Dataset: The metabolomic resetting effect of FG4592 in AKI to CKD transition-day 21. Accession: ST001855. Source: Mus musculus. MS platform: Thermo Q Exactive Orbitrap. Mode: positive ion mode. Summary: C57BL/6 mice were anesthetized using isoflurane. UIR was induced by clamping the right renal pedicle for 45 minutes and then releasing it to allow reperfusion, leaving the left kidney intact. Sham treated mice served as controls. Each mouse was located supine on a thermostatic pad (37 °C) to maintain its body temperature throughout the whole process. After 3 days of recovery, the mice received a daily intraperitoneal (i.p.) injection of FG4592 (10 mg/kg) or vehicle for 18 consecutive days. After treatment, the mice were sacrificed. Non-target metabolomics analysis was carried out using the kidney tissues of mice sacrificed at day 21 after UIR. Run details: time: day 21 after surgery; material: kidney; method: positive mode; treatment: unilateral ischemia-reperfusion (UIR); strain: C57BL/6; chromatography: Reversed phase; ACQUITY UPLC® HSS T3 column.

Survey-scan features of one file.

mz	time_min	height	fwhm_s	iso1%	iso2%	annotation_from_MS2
98.5	0.52	1.4e7	3	-	-
100.1	0.58	3.0e7	7	7	-
170.0	0.58	4.7e6	7	5	5
200.0	0.58	4.1e6	10	-	-
149.0	0.61	2.2e7	6	-	-
127.0	0.61	8.0e6	20	7	18
130.0	0.61	6.9e6	7	-	-
279.2	0.63	2.3e7	11	-	-
118.1	0.63	4.5e6	7	8	12
100.1	0.68	3.8e7	8	5	6
149.0	0.72	2.6e7	14	-	-
279.2	0.75	2.5e7	6	-	-
130.0	0.75	6.9e6	10	1	14
118.1	0.75	4.9e6	16	10	-
100.1	0.77	3.8e7	6	0	6
100.1	0.82	3.7e7	12	0	-
279.2	0.82	2.5e7	10	-	-
149.0	0.89	2.4e7	7	-	-
100.1	0.92	3.4e7	6	6	5
127.0	0.92	4.7e6	6	10	14
145.1	0.92	4.4e6	6	-	-
130.0	0.94	6.0e6	9	1	-
279.2	0.97	2.6e7	9	18	-
118.1	0.97	4.4e6	6	12	-
130.0	0.99	5.7e6	9	1	-
127.0	0.99	4.7e6	14	-	-
324.2	1.01	5.0e6	38	-	-	C18H30NO4+
145.0	1.01	4.2e6	14	-	-	C6H9O4+
149.0	1.04	2.8e7	30	9	4
279.2	1.11	2.6e7	14	-	-
128.0	1.16	9.1e7	5	0	6
110.0	1.16	2.3e7	4	5	-
94.0	1.16	2.0e7	5	1	-
129.0	1.16	1.2e7	5	4	7
151.0	1.18	1.9e8	5	5	17
123.0	1.18	5.0e7	4	5	16
146.0	1.18	3.7e7	5	2	14
82.5	1.18	3.3e7	4	2	-
100.0	1.18	3.2e7	5	15	17
169.0	1.18	2.4e7	4	3	16
152.0	1.18	2.3e7	6	10	6
141.1	1.18	1.4e7	8	2	17
118.0	1.18	1.1e7	8	15	19
126.0	1.18	1.0e7	6	10	28
90.5	1.18	1.0e7	4	-	-
144.0	1.18	8.7e6	6	5	-
167.0	1.18	6.4e6	9	7	8
95.0	1.18	5.9e6	8	-	-
83.0	1.18	4.3e6	8	-	-
151.0	1.20	2.1e8	5	4	15
242.0	1.20	5.4e7	5	-	-
123.0	1.20	5.3e7	6	5	15
129.0	1.20	2.7e7	5	17	3
152.0	1.20	2.4e7	5	9	6
265.0	1.20	2.0e7	5	28	28
219.0	1.20	2.0e7	4	-	-
105.0	1.20	1.8e7	5	14	3
141.1	1.20	1.6e7	8	1	14
244.0	1.20	1.4e7	5	15	7
126.0	1.20	1.3e7	5	8	12
144.0	1.20	1.0e7	6	4	-
82.0	1.20	9.4e6	4	5	18
83.5	1.20	8.1e6	5	-	-
224.0	1.20	7.4e6	5	17	-
167.0	1.20	7.4e6	5	6	-
124.0	1.20	6.9e6	5	11	16
111.0	1.20	6.8e6	4	-	-
129.0	1.20	6.5e6	5	7	12
94.5	1.20	6.4e6	5	11	10
99.5	1.20	6.4e6	5	-	-
192.1	1.20	5.9e6	8	8	-
221.0	1.20	5.6e6	5	13	9
156.0	1.20	5.0e6	5	13	17
147.0	1.20	5.0e6	5	-	-
87.0	1.20	4.8e6	6	7	18
164.1	1.20	4.6e6	5	10	-
128.0	1.22	2.1e8	5	1	14
151.0	1.22	1.3e8	5	7	24
110.0	1.22	5.6e7	5	2	14
100.0	1.22	3.6e7	5	1	15
123.0	1.22	3.5e7	5	7	23
169.0	1.22	2.8e7	6	3	13
146.0	1.22	2.4e7	5	3	22
118.0	1.22	1.3e7	6	5	16
95.0	1.22	7.6e6	5	-	-
111.0	1.22	4.9e6	4	7	29
100.1	1.24	3.4e7	6	1	16
94.0	1.24	2.1e7	4	1	-
129.0	1.24	1.2e7	4	4	7
219.0	1.24	5.2e6	6	-	-
279.2	1.26	2.0e7	13	-	-
133.1	1.26	1.7e7	5	9	3
116.1	1.28	1.4e7	5	5	-
309.2	1.28	1.3e7	4	-	-	fructosyl-lysine, C12H24N2O7 [M+H]+
148.1	1.28	1.1e7	6	-	-
131.1	1.28	6.0e6	4	-	-
239.1	1.28	6.0e6	7	-	-	C11H19N4O2+
128.0	1.28	5.7e6	5	11	-
295.1	1.28	5.2e6	4	-	-
191.1	1.30	1.4e7	5	-	-
